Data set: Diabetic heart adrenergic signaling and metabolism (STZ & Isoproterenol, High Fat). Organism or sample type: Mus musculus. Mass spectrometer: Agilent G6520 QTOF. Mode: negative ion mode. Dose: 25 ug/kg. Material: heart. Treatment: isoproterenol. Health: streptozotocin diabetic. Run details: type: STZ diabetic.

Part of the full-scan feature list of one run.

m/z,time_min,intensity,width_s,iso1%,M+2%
925.485,28.98,1.2e3,46,-,-
709.198,28.99,1.8e3,35,-,-
673.222,28.99,1.2e3,23,66,-
260.904,28.99,9.9e2,16,-,-
711.197,29.03,1.2e3,36,-,-
336.883,29.06,8.7e2,15,-,-
262.991,29.09,8.9e2,29,-,-
796.515,29.11,1.0e3,74,-,-
913.533,29.16,2.6e3,97,-,-
889.525,29.16,2.4e3,77,-,-
380.957,29.16,9.1e2,85,-,-
285.084,29.18,9.9e2,17,-,-
621.276,29.19,1.4e3,29,-,-
462.241,29.19,1.1e3,8,-,-
914.533,29.21,8.9e2,66,-,-
923.471,29.23,2.2e3,39,52,-
723.473,29.24,1.0e3,91,-,-
391.268,29.26,9.0e2,30,-,-
967.505,29.28,2.1e3,93,-,-
907.496,29.29,4.2e3,79,56,-
945.470,29.31,2.0e3,73,54,31
944.474,29.31,2.0e3,74,-,-
442.113,29.33,9.5e2,44,-,-
808.524,29.34,1.3e3,18,-,-
761.501,29.36,3.8e3,56,-,-
637.187,29.36,9.0e2,35,-,-
968.512,29.38,1.2e3,37,-,-
430.953,29.38,9.9e2,38,-,-
289.043,29.38,9.5e2,33,-,-
959.447,29.39,8.3e2,38,-,-
943.471,29.43,3.4e3,85,-,-
146.018,29.43,1.2e3,17,-,-
621.276,29.43,1.2e3,46,-,-
211.065,29.44,1.2e3,12,-,-
211.069,29.48,1.2e3,12,-,-
265.132,29.48,8.5e2,37,-,-
329.271,29.51,2.5e3,79,-,-
791.513,29.51,8.5e2,24,-,-
262.992,29.53,9.1e2,44,-,-
248.961,29.56,1.3e3,11,-,-
799.515,29.56,1.1e3,40,-,-
380.957,29.58,8.3e2,36,-,-
389.289,29.59,1.4e3,75,-,-
227.188,29.59,1.0e3,48,-,-
284.251,29.59,9.5e2,93,-,-
758.538,29.59,8.9e2,12,-,-
336.880,29.59,8.6e2,26,-,-
989.484,29.61,1.1e3,80,-,-
330.272,29.61,9.4e2,29,-,-
866.538,29.63,1.1e3,168,-,-
968.517,29.66,1.1e3,40,-,-
822.532,29.72,9.7e2,41,-,-
799.514,29.74,1.1e3,27,-,-
938.964,29.77,1.1e3,240,-,-
285.083,29.77,9.5e2,4,-,-
637.180,29.77,8.5e2,20,-,-
832.252,29.81,2.0e3,54,-,-
430.953,29.84,9.2e2,68,-,-
750.488,29.91,1.2e3,51,-,-
833.251,29.92,1.0e3,50,51,-
259.906,29.92,9.6e2,20,-,-
858.484,29.92,9.4e2,54,33,-
890.526,29.94,8.8e2,13,-,-
285.081,29.94,8.8e2,15,-,-
211.067,29.96,1.7e3,281,-,-
711.910,29.97,1.0e3,16,-,-
208.057,30.04,8.3e2,45,-,-
796.516,30.09,1.6e3,76,-,-
701.466,30.09,9.6e2,9,-,-
856.478,30.11,4.0e3,69,-,-
1159.959,30.12,8.6e2,12,-,-
637.186,30.14,8.3e2,8,-,-
837.505,30.16,3.3e3,75,-,-
758.537,30.27,1.1e3,33,-,-
909.513,30.27,9.8e2,23,-,-
422.209,30.29,8.8e2,33,-,-
739.480,30.30,3.0e3,84,-,-
857.481,30.32,2.1e3,68,-,-
995.973,30.34,1.3e3,193,-,-
701.459,30.34,1.1e3,69,-,-
830.463,30.34,9.3e2,29,-,-
732.507,30.35,9.1e2,33,-,-
146.018,30.42,1.2e3,30,-,-
793.541,30.42,1.1e3,73,-,-
744.521,30.44,9.5e2,28,-,-
233.030,30.44,8.8e2,10,-,-
732.500,30.45,9.2e2,21,45,-
775.505,30.54,1.9e3,31,-,-
443.116,30.55,8.5e2,8,-,-
768.498,30.59,1.9e3,117,54,-
479.159,30.59,8.6e2,10,-,-
289.042,30.60,1.2e3,80,-,-
233.034,30.64,8.8e2,7,-,-
991.916,30.65,8.5e2,146,-,-
755.458,30.69,1.1e3,47,-,-
677.452,30.69,1.0e3,78,-,-
777.487,30.69,8.8e2,15,-,-
805.453,30.69,8.7e2,35,-,-
797.513,30.70,8.4e2,66,-,-
247.030,30.72,9.2e2,11,-,-
120.029,30.74,8.5e2,47,-,-
280.223,30.77,1.1e3,17,-,-
762.488,30.77,1.0e3,25,-,-
479.154,30.79,8.7e2,24,46,-
766.500,30.80,1.7e3,88,-,-
227.188,30.80,9.7e2,49,-,-
116.954,30.82,1.2e3,257,-,-
284.253,30.84,1.1e3,50,-,-
943.478,30.84,1.0e3,33,-,-
804.446,30.87,1.4e3,77,-,-
285.084,30.93,1.3e3,87,-,-
759.535,30.93,9.3e2,30,-,-
716.486,30.93,9.0e2,34,-,-
309.206,30.98,2.3e3,108,-,-
792.540,30.98,1.9e3,134,-,-
770.506,31.00,9.9e2,66,-,-
701.464,31.03,1.1e3,35,-,-
327.216,31.07,2.8e3,106,-,-
711.911,31.07,1.0e3,79,-,-
830.460,31.08,1.3e3,71,67,-
257.909,31.08,1.0e3,24,-,-
256.220,31.08,9.0e2,14,-,-
738.468,31.13,1.8e3,16,-,-
745.461,31.13,9.4e2,8,-,-
758.534,31.17,1.7e3,90,-,-
700.465,31.18,2.0e3,116,-,-
848.541,31.18,1.4e3,14,-,-
673.453,31.20,1.6e3,134,43,-
227.187,31.20,9.5e2,26,-,-
866.531,31.23,1.0e3,6,-,-
759.525,31.25,8.7e2,16,-,-
848.535,31.27,1.7e3,11,-,-
797.517,31.27,9.2e2,45,-,-
778.510,31.28,1.9e3,28,-,-
674.458,31.28,9.4e2,90,-,-
289.046,31.30,1.1e3,27,-,-
770.515,31.30,8.4e2,13,-,-
818.555,31.35,3.6e3,157,-,-
878.558,31.35,9.0e2,66,71,-
701.454,31.35,8.9e2,22,-,-
380.960,31.37,9.1e2,15,-,-
1009.970,31.40,8.5e2,141,-,-
289.042,31.42,1.0e3,26,-,-
819.559,31.43,2.0e3,130,-,-
407.138,31.43,1.0e3,100,-,-
753.441,31.45,1.0e3,32,-,-
798.504,31.47,9.1e2,17,-,-
781.469,31.47,8.8e2,17,-,-
825.568,31.48,1.1e3,82,-,-
959.938,31.50,1.4e3,317,-,-
744.522,31.50,1.2e3,89,-,-
247.033,31.52,9.4e2,22,-,-
257.910,31.55,8.5e2,47,-,-
898.571,31.55,8.4e2,65,-,-
233.030,31.56,1.0e3,74,-,-
756.462,31.56,9.4e2,82,-,-
778.508,31.60,2.4e3,35,-,-
465.106,31.63,1.2e3,32,-,-
798.506,31.63,9.2e2,24,-,-
840.540,31.65,2.9e3,101,-,-
256.220,31.65,9.6e2,25,-,-
120.029,31.66,9.7e2,23,-,-
808.549,31.68,3.6e3,92,56,-
838.523,31.68,1.7e3,80,-,-
878.554,31.68,1.2e3,80,62,53
275.091,31.70,1.0e3,70,-,-
593.545,31.73,1.3e3,167,-,-
712.426,31.75,8.9e2,73,-,-
724.490,31.80,2.9e3,127,-,-
852.532,31.80,8.3e2,66,-,-
781.467,31.83,1.1e3,73,-,-
247.032,31.86,9.0e2,12,-,-
750.498,31.88,4.8e3,87,-,-
892.558,31.88,9.5e2,28,-,-
479.155,31.88,8.8e2,44,-,-
248.959,31.90,1.5e3,272,-,-
810.511,31.90,1.4e3,24,-,-
256.225,31.90,8.5e2,6,-,-
745.458,31.91,1.6e3,46,-,-
59.009,31.91,1.5e3,42,-,-
465.114,31.91,1.1e3,9,-,-
758.505,31.91,9.6e2,10,-,-
802.521,31.91,8.8e2,43,-,-
745.462,31.93,1.6e3,39,-,-
289.044,31.93,1.1e3,42,-,-
779.516,31.93,9.2e2,10,-,-
841.543,31.95,1.7e3,96,-,-
753.463,31.95,9.2e2,12,-,-
755.460,31.96,1.8e3,90,-,-
751.501,31.96,1.7e3,105,-,-
897.570,31.98,1.9e3,95,-,-
807.483,32.00,9.5e2,10,-,-
856.481,32.01,9.9e2,21,-,-
407.137,32.01,9.7e2,26,-,-
828.965,32.03,8.3e2,8,-,-
873.556,32.05,1.6e3,95,-,-
208.058,32.05,1.0e3,81,-,-
1025.321,32.06,1.4e3,72,-,-
762.490,32.08,1.1e3,16,-,-
778.532,32.11,2.1e3,112,-,-
795.536,32.11,1.4e3,25,-,-
1024.323,32.11,1.1e3,70,-,-
824.529,32.11,8.3e2,29,-,-
758.495,32.13,8.9e2,15,-,-
779.516,32.16,9.3e2,20,-,-
233.029,32.18,1.1e3,15,-,-
136.927,32.18,1.0e3,22,-,-
284.252,32.18,1.0e3,74,-,-
1023.322,32.20,1.4e3,51,-,-
227.188,32.20,9.6e2,46,-,-
777.521,32.23,1.5e3,70,-,-
895.583,32.24,1.2e3,34,-,-
753.484,32.24,1.0e3,42,-,-
232.987,32.24,8.4e2,10,-,-
303.217,32.26,8.8e2,42,-,-
818.544,32.28,1.4e3,28,-,-
275.091,32.28,9.4e2,39,-,-
699.466,32.29,3.6e3,190,-,-
752.495,32.29,2.1e3,62,-,-
285.083,32.29,1.4e3,56,-,-
819.573,32.33,8.4e2,13,-,-
700.475,32.34,1.6e3,78,-,-
828.958,32.36,9.9e2,198,-,-
959.934,32.38,1.4e3,20,-,-
880.546,32.38,9.7e2,11,-,-
755.490,32.39,1.1e3,27,-,-
848.547,32.43,4.3e3,70,31,13
817.552,32.43,1.6e3,71,-,-
289.040,32.43,9.2e2,9,-,-
726.489,32.48,3.9e3,62,37,-
770.537,32.48,2.0e3,62,56,-
816.541,32.51,2.9e3,67,-,-
784.551,32.53,3.9e3,61,-,-
698.485,32.53,2.7e3,87,-,-
754.505,32.54,1.7e3,71,-,-
819.553,32.54,9.0e2,13,-,-
854.552,32.54,8.3e2,36,-,-
721.449,32.56,1.8e3,60,-,-
849.542,32.58,1.5e3,49,-,-
680.544,32.58,8.4e2,37,-,-
232.985,32.59,8.4e2,21,-,-
761.499,32.61,4.3e3,65,-,-
785.553,32.61,2.1e3,61,-,-
808.540,32.63,1.3e3,22,-,-
746.479,32.63,8.4e2,20,-,-
672.516,32.63,8.3e2,29,-,-
289.044,32.64,1.0e3,72,-,-
257.909,32.64,9.8e2,51,-,-
762.498,32.66,1.7e3,60,-,-
727.492,32.66,1.5e3,33,-,-
842.523,32.68,1.1e3,118,-,-
325.014,32.68,8.5e2,18,-,-
123.998,32.68,8.4e2,100,-,-
849.534,32.69,1.4e3,14,-,-
880.549,32.69,1.0e3,36,-,-
818.521,32.71,1.4e3,8,-,-
672.524,32.71,8.5e2,8,-,-
442.114,32.73,1.2e3,131,-,-
803.551,32.73,8.3e2,8,-,-
802.541,32.79,1.3e3,61,-,-
912.530,32.81,9.7e2,55,-,-
779.537,32.81,8.9e2,55,-,-
818.535,32.83,1.4e3,10,-,-
285.082,32.83,1.0e3,10,-,-
672.508,32.86,8.8e2,15,-,-
284.249,32.86,8.3e2,9,-,-
780.538,32.87,1.1e3,61,-,-
233.031,32.87,8.7e2,11,-,-
889.535,32.94,3.6e3,64,30,-
804.541,32.94,1.3e3,79,-,-
284.252,32.94,9.4e2,38,-,-
636.183,32.94,8.9e2,96,-,-
519.088,32.96,1.1e3,38,36,-
753.499,32.96,8.6e2,7,-,-
681.545,32.96,8.6e2,6,-,-
612.487,32.96,8.3e2,58,58,44
803.545,32.97,9.9e2,73,-,-
637.181,32.97,8.9e2,167,58,-
631.518,32.99,1.5e3,134,-,-
256.221,32.99,9.9e2,69,-,-
819.555,33.01,1.3e3,22,-,-
906.583,33.01,8.3e2,62,-,-
637.181,33.06,1.1e3,82,-,-
850.473,33.06,9.4e2,6,-,-
675.453,33.07,1.2e3,31,-,-
722.474,33.09,8.2e2,9,-,-
866.525,33.11,2.1e3,55,51,-
840.504,33.11,1.4e3,41,54,73
656.535,33.11,1.3e3,35,-,-
868.545,33.11,1.2e3,15,-,-
256.223,33.12,9.6e2,19,-,-
854.556,33.12,8.5e2,36,-,-
700.481,33.12,8.5e2,11,-,-
865.538,33.12,8.4e2,43,-,-
443.111,33.14,1.8e3,177,-,-
726.496,33.14,1.5e3,10,-,-
819.568,33.14,1.3e3,8,-,-
630.516,33.16,3.7e3,160,-,-
882.546,33.16,1.0e3,50,-,-
672.521,33.16,9.9e2,19,-,-
194.895,33.16,8.5e2,7,-,-
280.220,33.17,1.2e3,32,-,-
908.566,33.17,1.1e3,66,-,-
804.545,33.19,1.0e3,9,-,-
327.214,33.19,9.6e2,23,-,-
890.521,33.19,8.6e2,16,-,-
232.910,33.21,1.3e3,72,-,-
232.987,33.21,1.1e3,15,-,-
668.547,33.24,1.7e3,151,-,-
681.537,33.24,8.8e2,17,-,-
629.520,33.26,4.0e3,134,-,-
752.488,33.27,8.4e2,15,-,-
672.508,33.29,1.2e3,12,-,-
519.088,33.29,1.1e3,67,-,-
227.188,33.29,8.5e2,30,-,-
683.559,33.31,8.9e2,18,-,-
257.912,33.31,8.4e2,18,-,-
848.492,33.32,3.0e3,20,-,-
899.532,33.32,2.1e3,78,-,-
817.583,33.36,9.3e2,17,-,-
670.556,33.39,1.6e3,130,-,-
703.467,33.41,1.3e3,18,-,-
233.032,33.41,8.6e2,9,-,-
656.533,33.42,1.4e3,16,-,-
818.507,33.44,1.9e3,15,-,-
900.533,33.44,1.2e3,70,43,-
851.478,33.44,8.6e2,11,-,-
794.538,33.46,1.3e3,32,-,-
675.461,33.50,1.0e3,17,-,-
422.211,33.50,9.0e2,106,-,-
681.546,33.54,9.9e2,23,-,-
938.961,33.57,9.7e2,222,-,-
874.503,33.59,9.2e2,35,61,-
672.517,33.62,1.3e3,22,-,-
711.911,33.62,1.0e3,77,-,-
895.587,33.65,9.1e2,36,-,-
280.972,33.65,8.6e2,6,-,-
819.562,33.67,1.3e3,19,-,-
871.562,33.67,1.3e3,42,-,-
232.989,33.67,9.6e2,48,-,-
675.472,33.69,1.3e3,17,-,-
842.529,33.70,9.6e2,29,-,-
816.522,33.72,1.0e3,22,-,-
233.031,33.79,9.3e2,6,-,-
818.525,33.84,1.8e3,6,-,-
897.572,33.85,1.2e3,81,-,-
703.469,33.89,1.4e3,87,-,-
247.030,33.89,1.4e3,72,-,-
275.091,33.89,9.0e2,20,-,-
872.556,33.90,2.0e3,86,-,-
289.042,33.90,1.1e3,51,-,-
657.531,33.94,9.9e2,26,-,-
701.465,33.95,2.4e3,89,-,-
817.590,33.95,1.0e3,10,-,-
698.499,33.97,1.2e3,47,-,-
747.486,33.97,1.2e3,86,-,-
407.138,33.97,8.5e2,28,-,-
681.546,33.99,1.1e3,39,-,-
247.029,34.02,1.2e3,5,-,-
871.561,34.07,1.1e3,8,-,-
232.909,34.07,8.8e2,15,-,-
726.509,34.07,8.7e2,18,-,-
849.481,34.09,2.2e3,59,-,-
873.560,34.09,1.1e3,87,-,-
285.084,34.09,1.1e3,65,-,-
636.181,34.14,8.8e2,32,-,-
959.937,34.17,1.2e3,113,-,-
900.537,34.17,8.5e2,25,-,-
284.254,34.20,8.5e2,44,-,-
871.572,34.23,1.0e3,14,-,-
519.087,34.27,9.5e2,43,-,-
618.557,34.28,1.3e3,33,-,-
280.969,34.30,9.5e2,56,-,-
233.031,34.32,9.3e2,28,-,-
819.575,34.33,1.6e3,40,-,-
794.538,34.40,1.5e3,53,-,-
818.510,34.42,1.4e3,14,-,-
211.066,34.42,1.2e3,12,-,-
820.572,34.45,1.3e3,48,39,-
465.106,34.45,1.0e3,19,-,-
247.030,34.52,1.1e3,20,-,-
657.530,34.52,8.9e2,14,-,-
795.558,34.55,8.4e2,76,-,-
851.463,34.57,9.4e2,10,-,-
818.509,34.62,1.3e3,11,-,-
724.500,34.67,8.8e2,14,-,-
465.106,34.68,1.2e3,25,-,-
208.058,34.75,8.6e2,46,-,-
818.598,34.81,1.1e3,15,-,-
